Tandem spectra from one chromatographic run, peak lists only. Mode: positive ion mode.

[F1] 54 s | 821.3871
+++, 30-100%: 437.1932 / 407.1824 / 821.3834
+, 0-10%: 453.1682 / 479.2494

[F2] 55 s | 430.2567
+++, 30-100%: 430.2576 / 133.0647 / 251.1277 / 88.1131 / 413.1964
++, 10-30%: 279.1217 / 385.2014
+, 0-10%: 263.1237 / 119.0849 / 395.1721 / 370.2270 / 105.0700 / 111.0438 / 367.1887 / 413.2809 / 120.0882 / 134.1038 / 151.0755 / 102.1275 / 261.1183 / 133.0990 / 115.0719 / 395.2003 / 88.0791

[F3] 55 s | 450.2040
+++, 30-100%: 432.8857 / 433.1837
++, 10-30%: 320.9201 / 98.9845 / 322.9155 / 210.9500 / 208.9522 / 119.0849
+, 0-10%: 394.0859 / 155.0697 / 318.9229 / 212.9474 / 349.0925 / 389.1798 / 338.0268 / 337.0232 / 405.1652 / 431.5136 / 135.0799 / 393.0751 / 217.1043 / 397.3029

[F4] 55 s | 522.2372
+++, 30-100%: 449.1484 / 393.0858
++, 10-30%: 522.2378 / 337.0218 / 505.2155
+, 0-10%: 260.9911 / 437.1959 / 466.1709 / 385.1720

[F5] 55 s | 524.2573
+++, 30-100%: 451.1613
++, 10-30%: 524.2557 / 395.0997 / 331.1280
+, 0-10%: 450.1535 / 507.2246 / 433.1540 / 377.0914 / 387.1874 / 88.1133 / 339.0337 / 394.0937 / 272.2598 / 489.3521 / 175.0163 / 369.1884 / 275.0617 / 165.0312 / 338.0275 / 249.1826 / 507.3621 / 231.0778

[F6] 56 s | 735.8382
+++, 30-100%: 718.8144
++, 10-30%: 396.9086
+, 0-10%: 172.9770 / 174.9732 / 284.9426 / 398.9045 / 286.9380 / 394.9173 / 437.1891 / 606.8522 / 282.9426 / 608.8422 / 432.8869 / 623.8285

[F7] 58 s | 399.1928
+++, 30-100%: 343.1302 / 399.1948 / 119.0844
++, 10-30%: 287.0635 / 299.1608 / 227.0487
+, 0-10%: 338.9658 / 199.0751 / 175.0580 / 256.9832 / 256.9607 / 175.0111 / 339.2171 / 283.1090 / 83.0500 / 235.1629 / 265.1314 / 147.1161 / 91.0570 / 133.0671 / 265.1521 / 98.9861 / 145.1011 / 279.1257 / 348.7762 / 346.2898 / 211.9612 / 120.0862

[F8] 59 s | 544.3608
+++, 30-100%: 544.3610 / 272.2576 / 273.2607 / 526.8856
++, 10-30%: 88.1128
+, 0-10%: 320.9163 / 322.9144 / 210.9508 / 184.0713 / 98.9851 / 100.0774 / 527.1882 / 324.9139 / 457.2866 / 255.2491 / 208.9527 / 438.2062 / 484.2915 / 471.1224 / 119.0853 / 526.3241 / 101.0793 / 254.2527 / 185.0749 / 206.9774 / 527.3446

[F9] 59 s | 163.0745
+++, 30-100%: 105.0329 / 163.0750 / 77.0405
+, 0-10%: 147.0941 / 128.0823 / 60.0479 / 103.0935 / 51.0259 / 115.0524 / 102.9646

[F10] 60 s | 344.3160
+++, 30-100%: 327.0778
++, 10-30%: 344.3165 / 327.0112 / 157.1005 / 250.9985 / 98.9846 / 309.2217
+, 0-10%: 174.9920 / 164.0793 / 163.0733 / 215.0258 / 326.2505 / 152.0580 / 295.2274 / 251.0433 / 233.0332 / 145.1014 / 327.2482 / 153.0664 / 327.2138 / 270.1829 / 309.2747 / 77.0415 / 327.1934 / 169.0971 / 209.1384 / 119.0876 / 291.2140

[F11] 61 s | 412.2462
+++, 30-100%: 100.1127 / 412.2489
+, 0-10%: 359.2903 / 245.1188 / 83.0867 / 395.3326 / 217.0496 / 133.0681 / 88.1154 / 217.1203 / 55.0575 / 377.3154 / 395.2987 / 265.2212 / 262.0404 / 119.0880 / 157.1042 / 218.0614 / 313.1471 / 199.1096 / 395.1898 / 352.1843 / 318.9218 / 311.1435 / 261.0532 / 91.0532 / 135.0848 / 102.1335

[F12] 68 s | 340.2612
+++, 30-100%: 74.0982 / 340.2571
+, 0-10%: 305.2480 / 323.2005 / 175.1546 / 211.1083 / 173.0917 / 102.1277 / 323.2679 / 323.1233 / 213.1300 / 323.1469 / 298.1455 / 98.9850 / 149.0217 / 228.0469 / 220.9171 / 263.1438 / 257.0933 / 254.1424 / 121.1013 / 144.0991 / 144.1415 / 323.1791 / 282.1427 / 280.2044 / 123.0905

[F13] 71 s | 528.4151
+++, 30-100%: 511.4000 / 528.4118 / 493.3889 / 475.3817
++, 10-30%: 387.2819 / 349.3085 / 457.3681 / 351.2531
+, 0-10%: 439.3539 / 510.2793 / 405.3720 / 345.2816 / 88.1136 / 279.2314 / 119.0869 / 395.3466 / 391.3615 / 415.2153 / 415.3582 / 385.2746 / 133.0995 / 353.3046 / 319.2995 / 386.2734 / 433.3646 / 333.2311 / 277.2139 / 511.2377

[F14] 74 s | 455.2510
+++, 30-100%: 455.2533 / 59.0638
+, 0-10%: 419.3472 / 119.0839 / 395.3511 / 401.3484 / 397.2027 / 391.3677 / 133.0663 / 318.9231 / 437.3769 / 438.3487 / 288.1700 / 437.9841 / 88.1094 / 287.1554 / 284.1688 / 438.2436 / 437.3428 / 335.1617 / 283.1738 / 437.3570 / 85.0385 / 133.0864 / 263.2390 / 331.1352

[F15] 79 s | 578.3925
+++, 30-100%: 520.3387
++, 10-30%: 578.3905 / 184.0719
+, 0-10%: 502.3275 / 451.1640 / 104.1072 / 561.2730

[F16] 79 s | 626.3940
+++, 30-100%: 568.3388 / 626.3951 / 461.1993
++, 10-30%: 258.2805 / 609.4714 / 591.4584 / 564.3049 / 113.0959 / 184.0748 / 505.1830 / 555.4500 / 566.3195 / 573.4575 / 503.1812
+, 0-10%: 258.2447 / 537.4265 / 568.3805 / 566.2597 / 279.2312 / 550.3297 / 544.3176 / 527.3019 / 104.1068 / 300.2943 / 545.4562 / 369.2002 / 609.3046 / 591.4968

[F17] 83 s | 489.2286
+++, 30-100%: 489.2282
++, 10-30%: 59.0635
+, 0-10%: 392.3535 / 105.0704 / 416.2036 / 119.0845 / 472.2633 / 383.1432 / 375.1091 / 471.3395 / 431.1937 / 406.2716 / 472.2885 / 120.0859 / 433.1258 / 429.2045 / 428.8975 / 454.3451 / 83.0499 / 135.0846 / 431.1747 / 209.1288 / 471.3012 / 383.1667 / 377.0880

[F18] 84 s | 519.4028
+++, 30-100%: 502.2479 / 460.2514 / 519.3996 / 501.3945
++, 10-30%: 314.2769 / 146.9813 / 459.2420 / 465.3705
+, 0-10%: 399.1822 / 446.1857 / 403.3568 / 313.2735 / 451.1713 / 483.3746 / 459.1972 / 323.2735 / 88.1120 / 459.2821 / 244.9986 / 253.0770 / 405.2977 / 502.3362 / 395.2884 / 419.3167 / 334.0524 / 147.9835 / 355.2949 / 235.1689

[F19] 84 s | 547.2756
+++, 30-100%: 184.0731 / 547.2784 / 529.3447
++, 10-30%: 530.3784 / 185.0766 / 104.1074
+, 0-10%: 119.0837 / 383.1380 / 59.0632 / 125.0002 / 404.2392 / 486.2072

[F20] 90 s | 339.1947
+++, 30-100%: 189.1262 / 133.0652
++, 10-30%: 339.1922
+, 0-10%: 158.9953 / 105.0710 / 256.9606 / 219.0531 / 219.0169 / 98.9768

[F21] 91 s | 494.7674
+++, 30-100%: 435.1702 / 477.3117 / 476.3655
++, 10-30%: 88.1107 / 165.0287
+, 0-10%: 459.3571 / 184.0667

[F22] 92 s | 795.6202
+++, 30-100%: 496.3378 / 795.6166
+, 0-10%: 518.3201 / 478.3305 / 184.0726 / 459.2463 / 519.3198 / 425.2078 / 104.1077 / 437.2040

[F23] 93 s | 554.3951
+++, 30-100%: 496.3396
++, 10-30%: 554.3918 / 184.0729
+, 0-10%: 478.3289 / 104.1073

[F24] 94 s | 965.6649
+++, 30-100%: 518.3207 / 519.3246 / 965.6631
+, 0-10%: 459.2471 / 460.2490 / 496.3400 / 497.3453 / 104.1082 / 520.3232

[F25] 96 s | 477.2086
+++, 30-100%: 435.1703 / 477.2157 / 229.0026
++, 10-30%: 183.0418 / 379.1078 / 165.0305
+, 0-10%: 432.2095 / 417.1656 / 117.0107 / 147.0188 / 434.2290 / 361.0971 / 159.0219 / 416.2275 / 198.9869 / 433.7843 / 129.0132 / 83.0524

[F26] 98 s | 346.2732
+++, 30-100%: 346.2747 / 329.0070
++, 10-30%: 98.9852 / 174.9916
+, 0-10%: 252.9989 / 176.9867 / 251.0052 / 329.0797 / 250.9937 / 329.2411 / 328.2227 / 329.2635 / 311.2645 / 329.1874 / 286.2328 / 295.1835 / 133.1046 / 163.1495 / 198.0625 / 263.1935 / 121.1008 / 149.0982 / 131.0826 / 83.0875 / 329.0961 / 93.0688 / 329.1618 / 328.2073

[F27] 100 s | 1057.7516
+++, 30-100%: 1057.7443 / 518.3204 / 519.3241
+, 0-10%: 544.3365 / 459.2497 / 460.2469 / 545.3440 / 522.3565 / 545.3232 / 486.2630 / 1040.6742 / 496.3283 / 546.3707 / 535.2902 / 1027.9653 / 537.3026 / 589.4295 / 523.3651 / 426.3603

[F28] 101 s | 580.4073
+++, 30-100%: 522.3552
++, 10-30%: 580.4056 / 184.0724
+, 0-10%: 504.3455 / 104.1078 / 539.1368 / 497.0913

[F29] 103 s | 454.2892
+++, 30-100%: 454.2940 / 313.2741
++, 10-30%: 436.2839
+, 0-10%: 282.2779 / 393.2378 / 419.3537 / 413.2687 / 219.1749 / 293.1788 / 401.3421 / 437.3619 / 353.2303 / 143.1553 / 437.4278 / 419.3042 / 437.3322 / 88.1125 / 324.9151 / 155.0092 / 391.3684

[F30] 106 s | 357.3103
+++, 30-100%: 357.3084
++, 10-30%: 312.2530 / 322.2820
+, 0-10%: 296.2984 / 339.2966 / 253.1453 / 213.1236 / 316.0319 / 165.0903 / 228.1416 / 59.0621 / 297.2272 / 116.0322 / 227.1290 / 220.9121 / 95.0927 / 88.1154 / 113.0984

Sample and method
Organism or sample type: Homo sapiens
Sample: clinical group: scleroderma, high risk, borderline pulmonary pressures; material: plasma; method: reversed-phase LC-MS, positive mode, QTOF; treatment: rest
Study: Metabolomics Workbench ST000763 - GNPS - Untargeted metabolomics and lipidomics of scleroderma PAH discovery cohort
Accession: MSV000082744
